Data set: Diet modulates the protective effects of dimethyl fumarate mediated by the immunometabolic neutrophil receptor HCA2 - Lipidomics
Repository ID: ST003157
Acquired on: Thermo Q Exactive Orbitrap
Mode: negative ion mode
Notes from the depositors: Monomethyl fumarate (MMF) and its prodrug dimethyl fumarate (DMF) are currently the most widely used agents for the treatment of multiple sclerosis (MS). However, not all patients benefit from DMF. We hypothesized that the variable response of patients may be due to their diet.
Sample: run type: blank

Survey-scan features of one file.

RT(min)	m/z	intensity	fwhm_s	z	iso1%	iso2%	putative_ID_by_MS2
9.62	1824.163	5.8e5	21	1	45	-
9.62	1676.153	4.0e5	18	1	84	65
9.62	879.606	3.9e5	20	1	66	-
9.62	797.703	3.8e5	13	-	-	-
9.62	2301.793	3.2e5	7	-	-	-
9.62	797.505	2.9e5	15	-	-	-
9.62	947.594	2.5e5	24	1	95	-
9.62	2428.747	2.5e5	10	1	110	97
9.62	2437.767	2.5e5	10	-	-	-
9.62	1768.185	2.4e5	13	-	-	-
9.62	2565.722	2.2e5	12	-	-	-
9.62	2779.694	2.1e5	18	-	-	-
9.62	882.579	2.1e5	24	-	-	-
9.62	1000.559	2.1e5	27	-	-	-
9.62	1836.171	2.0e5	18	-	-	-
9.62	1816.136	1.9e5	18	1	99	-
9.62	1703.170	1.7e5	18	1	117	-
9.62	293.175	1.7e5	18	-	-	-
9.65	2438.772	1.5e6	13	1	144	84
9.65	1822.155	1.1e6	21	-	-	-
9.65	2506.755	9.8e5	15	1	142	90
9.65	814.594	6.1e5	18	1	59	-
9.65	855.562	5.7e5	24	1	54	40
9.65	797.666	5.3e5	17	-	-	-
9.65	1608.163	5.1e5	17	1	110	75
9.65	1764.124	2.9e5	14	1	88	83
9.65	1632.208	2.8e5	12	-	-	-
9.65	1753.163	2.8e5	20	-	-	-
9.65	1635.183	2.5e5	17	1	77	-
9.65	2505.752	2.5e5	10	-	-	-
9.65	2496.733	2.4e5	8	1	116	72
9.65	2713.710	2.3e5	14	-	-	-
9.65	927.562	2.2e5	15	1	64	-
9.65	797.724	2.0e5	13	-	-	-
9.65	1016.585	1.8e5	25	-	-	-
9.65	288.292	1.7e5	12	-	-	-
9.65	1893.148	1.4e5	22	-	-	-
9.68	943.534	5.3e5	14	1	52	-
9.68	1079.509	3.2e5	21	1	48	34
9.68	1832.112	3.0e5	18	1	81	-
9.68	1812.124	2.8e5	21	1	69	59
9.68	957.548	1.6e5	17	-	-	-
9.73	1011.521	4.3e5	18	1	60	-
9.73	1745.142	3.0e5	21	-	-	-
9.73	790.577	2.0e5	18	-	-	-
9.73	1215.483	1.8e5	15	-	-	-
9.76	923.550	5.1e5	25	1	51	42
9.76	1958.130	4.4e5	24	1	95	52
9.76	2094.101	1.9e5	10	1	102	60
9.76	1880.113	1.9e5	12	1	79	73
9.76	1068.547	1.7e5	10	-	-	-
9.76	1907.122	1.7e5	6	1	58	-
9.76	1087.546	1.1e5	10	-	-	-
9.76	1905.158	1.1e5	7	-	-	-
9.76	1047.556	9.9e4	9	-	-	-
9.78	1069.553	1.7e6	20	-	-	-
9.78	1002.570	1.3e6	27	-	-	-
9.78	489.394	4.9e5	10	1	36	-
9.78	991.538	4.7e5	19	1	53	-
9.78	1083.567	3.0e5	26	1	46	-
9.78	1071.559	2.7e5	28	-	-	-
9.78	2026.113	2.4e5	24	1	103	56
9.78	1151.555	2.3e5	15	1	64	-
9.78	1131.522	2.0e5	15	1	46	-
9.78	1154.529	1.6e5	10	-	-	-
9.78	1948.099	1.3e5	13	-	-	-
9.78	1765.944	1.1e5	10	-	-	-
9.78	2914.654	1.0e5	8	-	-	-
9.78	951.573	1.0e5	15	-	-	-
9.78	2043.101	8.9e4	10	-	-	-
9.78	1665.957	7.9e4	44	-	-	-
9.81	1137.540	1.2e6	17	1	58	18
9.81	1205.528	8.1e5	17	1	51	22
9.81	1341.501	3.4e5	14	1	52	27
9.81	1059.525	3.4e5	15	1	53	50
9.81	1018.555	2.3e5	27	1	68	-
9.81	1219.542	1.8e5	14	1	47	-
9.81	2162.085	1.3e5	8	1	109	71
9.81	1222.514	1.1e5	14	-	-	-
9.81	2017.088	1.1e5	8	1	71	-
9.81	1004.575	1.1e5	9	-	-	-
9.81	1356.523	9.7e4	11	-	-	-
9.81	1351.459	8.9e4	13	1	62	-
9.81	2085.072	8.7e4	10	-	-	-
9.83	1127.512	3.1e5	19	1	50	50
9.83	1409.491	2.3e5	14	1	55	-
9.83	1086.542	1.6e5	19	-	-	-
9.83	1287.531	1.5e5	12	1	64	-
9.83	1199.511	1.2e5	10	-	-	-
9.83	1216.487	1.1e5	9	-	-	-
9.83	2231.071	1.0e5	8	-	-	-
9.83	1290.502	9.8e4	11	1	64	-
9.83	1136.534	9.6e4	12	-	-	-
9.83	1149.499	9.0e4	8	-	-	-
9.86	1273.514	5.0e5	17	1	52	22
9.86	1195.500	2.2e5	14	1	58	48
9.86	1263.485	2.0e5	10	1	62	41
9.86	1477.478	1.6e5	12	1	63	-
9.86	1331.472	1.3e5	10	1	75	-
9.86	1545.463	1.0e5	9	1	63	-
9.86	1399.461	9.4e4	12	1	70	46
9.86	1062.527	7.6e4	9	-	-	-
9.88	1355.518	1.2e5	14	-	-	-
9.88	1423.510	7.6e4	13	1	78	-
9.96	1598.134	1.3e5	12	1	94	46
9.96	855.484	9.0e4	12	-	-	-
9.96	1059.447	7.6e4	12	1	42	42
9.99	709.553	7.5e6	12	1	41	10
9.99	777.541	1.8e6	12	1	46	12
9.99	845.528	1.1e6	12	1	39	10
9.99	913.516	8.1e5	12	1	44	14
9.99	981.503	5.9e5	12	1	46	15
9.99	708.547	4.8e5	10	-	-	-
9.99	1049.491	4.2e5	12	1	45	18
9.99	1117.478	2.6e5	12	1	53	22
9.99	903.486	1.4e5	12	1	41	41
9.99	1530.145	1.4e5	12	1	109	33
9.99	1462.158	1.3e5	12	1	77	42
9.99	1253.452	1.2e5	14	1	62	-
9.99	1666.121	1.1e5	12	1	96	50
9.99	1039.462	1.0e5	10	1	48	45
9.99	1321.440	9.5e4	15	1	47	-
9.99	1734.107	9.2e4	12	1	114	59
9.99	1442.092	7.9e4	7	1	78	-
10.01	1185.465	2.0e5	12	1	41	22
10.01	767.511	1.8e5	12	1	36	34
10.01	835.500	1.4e5	12	1	33	39
10.01	776.535	1.2e5	12	-	-	-
10.01	971.475	1.1e5	12	1	55	48
10.01	794.531	1.1e5	12	1	41	-
10.01	1107.451	8.9e4	10	1	44	33
10.21	668.353	9.7e4	6	1	39	45
10.23	1521.131	1.1e6	7	1	108	58
10.23	1082.702	1.1e6	7	1	78	49
10.23	1511.103	1.0e6	7	1	105	92
10.23	1092.730	6.6e5	7	1	66	25
10.23	1072.673	3.9e5	7	1	68	83
10.23	664.329	2.1e5	10	1	33	19
10.23	654.300	1.9e5	16	-	-	-
10.23	1950.532	1.9e5	6	-	-	-
10.23	644.272	1.6e5	15	1	41	72
10.23	678.380	1.2e5	7	1	35	-
10.23	1106.737	9.5e4	7	1	54	-
10.23	573.326	9.3e4	7	1	44	-
10.23	619.330	8.8e4	8	1	50	-
10.23	599.273	8.0e4	8	-	-	-
10.25	602.329	2.4e5	10	1	39	9
10.25	983.785	2.2e5	9	1	48	37
10.25	536.396	1.4e5	12	1	45	-
10.25	609.302	1.3e5	10	1	45	41
10.25	1132.683	1.2e5	7	1	86	63
10.25	1571.113	1.1e5	7	1	132	74
10.25	1030.732	9.5e4	10	1	50	-
10.25	850.820	7.9e4	9	-	-	-
10.25	1080.707	7.8e4	7	1	70	-
10.27	473.400	4.0e7	9	1	35	6	C31H53O3-
10.27	947.809	5.0e6	9	1	69	24	C62H107O6-
10.27	519.406	3.8e6	9	1	34	8
10.27	509.377	2.0e6	10	1	34	34
10.27	993.815	2.1e5	9	1	65	25
10.27	792.862	1.7e5	12	1	13	-
10.27	1142.713	1.7e5	9	1	88	50
10.27	293.176	1.4e5	10	-	-	-
10.27	860.850	1.2e5	11	-	-	-
10.27	928.838	1.1e5	9	-	-	-
10.27	874.865	8.5e4	12	-	-	-
10.27	996.824	8.5e4	11	-	-	-
10.27	918.808	7.8e4	11	-	-	-
10.39	655.304	8.4e4	18	-	-	-
10.58	821.504	2.6e5	14	1	56	16
10.58	889.492	9.2e4	12	1	58	16
10.80	487.383	8.6e5	12	1	36	6
11.28	581.531	1.3e5	11	1	38	8
11.28	535.524	1.1e5	11	1	41	9
11.56	471.387	7.9e5	10	1	33	6
12.67	501.435	8.0e4	11	1	33	-
13.04	801.609	9.4e4	11	1	65	17
13.09	572.435	7.9e5	11	1	38	8
13.40	649.544	1.4e5	14	1	42	10
13.70	609.561	1.5e5	11	1	43	10
13.73	563.555	1.1e5	12	1	42	10
14.44	311.202	8.3e4	13	1	21	-
14.46	529.463	1.3e7	8	1	38	8
14.46	665.366	4.1e5	9	1	41	34
14.46	602.915	3.7e5	11	-	-	-
14.46	792.863	3.0e5	12	1	10	-
14.46	738.891	2.4e5	11	1	11	-
14.46	655.337	2.3e5	9	1	46	55
14.46	860.851	2.0e5	12	1	14	-
14.46	675.395	2.0e5	9	1	46	17
14.46	782.834	1.5e5	12	1	15	32
14.46	874.866	1.3e5	11	-	-	-
14.46	293.176	1.3e5	11	1	23	-
14.46	565.440	1.1e5	8	1	40	27
14.46	316.948	1.1e5	12	-	-	-
14.46	928.840	1.1e5	12	-	-	-
14.46	384.936	9.7e4	12	-	-	-
14.46	942.854	9.4e4	11	1	12	-
14.46	589.903	9.0e4	11	1	47	-
14.46	648.856	8.3e4	11	-	-	-
14.46	834.851	8.0e4	8	-	-	-
14.46	796.850	7.8e4	11	-	-	-
14.95	527.450	8.9e4	13	1	39	-
15.29	527.449	4.0e5	11	1	37	7
15.66	527.447	2.4e7	9	1	38	8
15.66	1265.982	1.1e5	13	1	32	-
15.68	666.513	2.7e5	132	1	41	-
15.75	1565.963	3.7e5	5	1	35	-
15.75	1665.957	3.3e5	5	1	32	-
15.75	1465.970	3.0e5	5	1	29	-
15.75	1765.952	2.3e5	5	-	-	-
15.75	1365.975	1.8e5	9	1	30	-
15.75	1865.944	1.4e5	6	-	-	-
15.75	637.591	8.9e4	11	1	53	-
16.30	693.550	8.5e4	10	1	46	15
17.34	677.555	2.7e5	9	1	51	13
17.34	555.481	1.0e5	9	1	43	-
17.75	716.259	8.6e4	11	1	40	32
19.41	999.724	2.5e5	8	1	75	30
19.68	686.427	7.6e4	40	1	44	-
19.86	676.398	1.0e5	39	-	-	-
20.62	852.818	8.9e4	21	-	-	-
20.66	361.163	4.0e5	14	1	21	-
20.66	592.885	1.5e5	15	1	13	37
20.66	497.140	1.1e5	82	1	23	-
20.66	630.887	1.1e5	22	-	-	-
20.66	565.127	1.1e5	89	1	26	-
20.66	339.200	1.0e5	421	-	-	-
20.66	429.151	1.0e5	151	1	17	-
20.66	701.103	8.6e4	93	1	27	-
20.66	442.894	8.5e4	12	-	-	-
20.66	684.918	8.4e4	31	-	-	-
20.66	568.841	8.4e4	15	-	-	-
20.66	784.831	8.0e4	109	-	-	-
20.68	588.899	1.1e6	21	1	12	4
20.68	656.887	7.6e5	71	1	14	5
20.68	602.915	4.8e5	41	1	11	5
20.68	670.902	3.9e5	25	1	14	4
20.68	578.869	3.7e5	15	1	9	35
20.68	646.858	3.4e5	34	1	9	33
20.68	714.846	2.9e5	114	1	14	39
20.68	510.882	2.8e5	17	1	10	37
20.68	660.873	1.6e5	21	-	-	-
20.68	316.948	1.5e5	14	-	-	-
20.68	728.862	1.5e5	49	1	12	34
20.68	384.935	1.4e5	14	-	-	-
20.68	605.890	1.3e5	113	1	17	-
20.68	537.901	1.3e5	19	-	-	-
20.68	378.153	9.9e4	12	1	40	-
20.68	293.176	9.9e4	97	1	20	-
20.68	636.829	9.5e4	14	-	-	-
20.68	524.898	9.2e4	17	-	-	-
20.68	521.914	9.0e4	26	-	-	-
20.68	704.818	9.0e4	20	-	-	-
20.68	616.930	8.2e4	31	-	-	-
20.68	633.115	7.9e4	103	1	27	-
20.72	724.875	6.6e5	123	1	13	5
20.72	792.863	4.4e5	124	1	15	6
20.72	860.850	3.3e5	23	1	12	-
20.72	738.891	3.2e5	124	1	14	-
20.72	806.878	2.9e5	22	1	15	-
20.72	928.838	2.4e5	22	1	16	6
20.72	782.834	2.3e5	114	-	-	-
20.72	874.866	1.9e5	37	1	25	-
20.72	850.822	1.8e5	81	1	14	-
20.72	796.849	1.3e5	114	-	-	-
20.72	673.877	1.1e5	75	1	23	-
20.72	864.838	1.1e5	99	-	-	-
20.72	698.875	8.7e4	196	-	-	-
20.72	741.866	8.6e4	206	1	43	-
20.72	752.906	8.0e4	38	-	-	-
20.72	834.850	7.9e4	19	1	27	-
20.76	1053.887	6.4e5	9	1	76	-
20.76	942.854	1.7e5	30	1	21	-
20.76	996.826	1.6e5	23	1	27	11
20.76	918.810	1.4e5	106	1	18	41
20.76	1010.840	1.2e5	18	1	16	-
20.76	986.796	1.1e5	35	1	27	-
20.76	932.825	1.0e5	38	-	-	-
20.76	1064.813	9.8e4	23	1	29	-
20.76	1054.784	8.6e4	22	-	-	-
20.83	961.790	1.2e5	8	1	81	29
21.15	732.461	8.9e4	12	1	52	35
21.17	945.793	1.3e5	7	1	67	29
21.55	1053.890	2.5e5	15	1	74	30
21.81	325.185	1.6e5	413	1	22	-
21.81	311.169	1.1e5	259	-	-	-
21.90	1565.962	1.5e5	20	1	41	-
21.90	1465.969	1.5e5	30	1	30	-
21.90	1665.958	1.4e5	49	1	44	-
21.90	1365.976	1.3e5	29	1	26	-
21.90	1765.950	1.2e5	42	1	39	-
21.90	1865.942	7.8e4	27	1	43	-
21.98	714.845	3.3e5	603	-	-	-
21.98	646.858	3.0e5	711	-	-	-
21.98	578.870	2.9e5	646	-	-	-
21.98	510.882	2.0e5	426	-	-	-
21.98	728.861	1.3e5	668	-	-	-
21.98	648.855	1.1e5	389	-	-	-
21.98	660.873	1.1e5	449	-	-	-
21.98	784.830	1.1e5	451	-	-	-
21.98	716.843	1.1e5	600	-	-	-
21.98	592.886	1.0e5	562	-	-	-
21.98	920.805	7.6e4	410	-	-	-
22.01	782.833	2.6e5	755	-	-	-
22.01	850.820	2.2e5	713	-	-	-
22.01	918.808	1.6e5	737	-	-	-
22.01	796.849	1.5e5	552	1	17	-
22.01	864.836	1.4e5	598	1	18	-
22.01	932.824	1.3e5	510	-	-	-
22.01	580.867	8.7e4	603	-	-	-
24.04	1000.811	9.2e4	494	-	-	-
24.37	537.901	8.9e4	824	-	-	-
24.57	1122.769	7.7e4	420	-	-	-
24.70	605.889	1.3e5	886	-	-	-
24.70	837.077	8.1e4	580	-	-	-
25.04	1068.797	8.7e4	351	-	-	-
25.29	986.795	1.3e5	693	-	-	-
25.38	1054.782	9.9e4	585	-	-	-
25.86	741.865	1.0e5	643	-	-	-
25.86	877.839	7.7e4	318	-	-	-
25.97	673.877	1.1e5	823	-	-	-
29.55	760.491	1.1e5	458	-	-	-
31.03	770.520	8.1e4	542	1	58	-
31.39	438.099	8.3e4	560	-	-	-
33.66	686.426	1.7e5	551	-	-	-
33.66	714.457	1.4e5	631	1	49	16
33.66	732.460	1.3e5	701	-	-	-
33.66	557.834	1.1e5	293	-	-	-
33.66	585.866	9.4e4	218	-	-	-
33.66	705.432	8.2e4	529	-	-	-
33.69	666.368	8.9e4	462	-	-	-
33.85	677.400	1.0e5	219	-	-	-
34.00	742.489	1.1e5	442	-	-	-
34.18	648.366	1.4e5	580	-	-	-
34.77	704.429	1.7e5	701	-	-	-
34.79	687.429	8.4e4	531	-	-	-
35.44	678.395	9.2e4	529	-	-	-
35.62	420.841	8.5e4	308	-	-	-
35.69	676.397	2.3e5	657	-	-	-
35.69	658.395	1.1e5	531	-	-	-
36.63	571.850	1.5e5	222	1	21	-
36.63	352.854	1.4e5	272	-	-	-
36.63	366.869	1.0e5	308	-	-	-
36.65	500.785	8.0e4	296	-	-	-
36.72	792.860	1.6e6	11	1	13	4
36.72	928.836	1.1e6	11	1	17	-
36.72	860.848	1.1e6	11	1	16	6
36.72	738.889	7.6e5	11	1	12	-
36.72	1064.811	6.8e5	9	1	26	-
36.72	874.864	6.1e5	11	1	16	-
36.72	942.851	5.9e5	11	1	17	-
36.72	1132.797	5.8e5	8	1	26	11
36.72	1010.839	5.3e5	11	1	20	-
36.72	1200.785	4.6e5	9	1	26	-
36.72	1078.826	4.3e5	9	1	26	-
36.72	1268.771	3.7e5	8	1	36	-
36.72	962.829	3.3e5	8	-	-	-
36.72	894.841	3.3e5	8	-	-	-
36.72	1214.802	3.2e5	8	-	-	-
36.72	1071.818	3.1e5	8	-	-	-
36.72	1336.757	3.1e5	8	-	-	-
36.72	969.837	3.1e5	8	-	-	-
36.72	1037.824	3.0e5	8	-	-	-
36.72	1139.805	2.9e5	8	1	24	-
36.72	833.862	2.4e5	8	-	-	-
36.72	1207.794	2.3e5	8	-	-	-
36.72	1418.762	2.3e5	9	-	-	-
36.72	935.843	2.3e5	8	1	23	-
36.72	1486.753	2.2e5	8	-	-	-
36.72	1404.746	2.1e5	8	-	-	-
36.72	384.935	2.0e5	11	-	-	-
36.72	867.856	2.0e5	8	-	-	-
36.72	1411.752	2.0e5	10	-	-	-
36.72	1472.733	1.8e5	13	-	-	-
36.72	731.880	1.8e5	8	-	-	-
36.72	976.845	1.8e5	8	-	-	-
36.72	752.904	1.7e5	11	-	-	-
36.72	765.875	1.6e5	9	-	-	-
36.72	1112.819	1.6e5	11	-	-	-
36.72	1554.736	1.5e5	11	-	-	-
36.72	820.893	1.5e5	11	-	-	-
36.72	956.869	1.4e5	11	-	-	-
36.72	888.882	1.2e5	11	-	-	-
36.72	697.887	1.0e5	10	-	-	-
36.72	1160.831	8.8e4	12	-	-	-
36.72	1228.815	7.8e4	9	-	-	-
36.76	588.898	2.3e6	11	1	12	3
36.76	656.886	1.9e6	11	1	10	5
36.76	724.873	1.8e6	11	1	12	5
36.76	520.910	1.8e6	11	1	10	3
36.76	996.823	9.1e5	9	1	20	6
36.76	602.913	8.8e5	11	1	11	-
36.76	806.876	7.1e5	11	1	12	-
36.76	670.901	6.9e5	11	1	12	-
36.76	534.926	5.8e5	11	1	10	-
36.76	452.923	5.6e5	11	1	11	-
36.76	1146.814	3.5e5	8	-	-	-
36.76	1003.831	3.5e5	8	1	16	-
36.76	1282.787	3.0e5	9	-	-	-
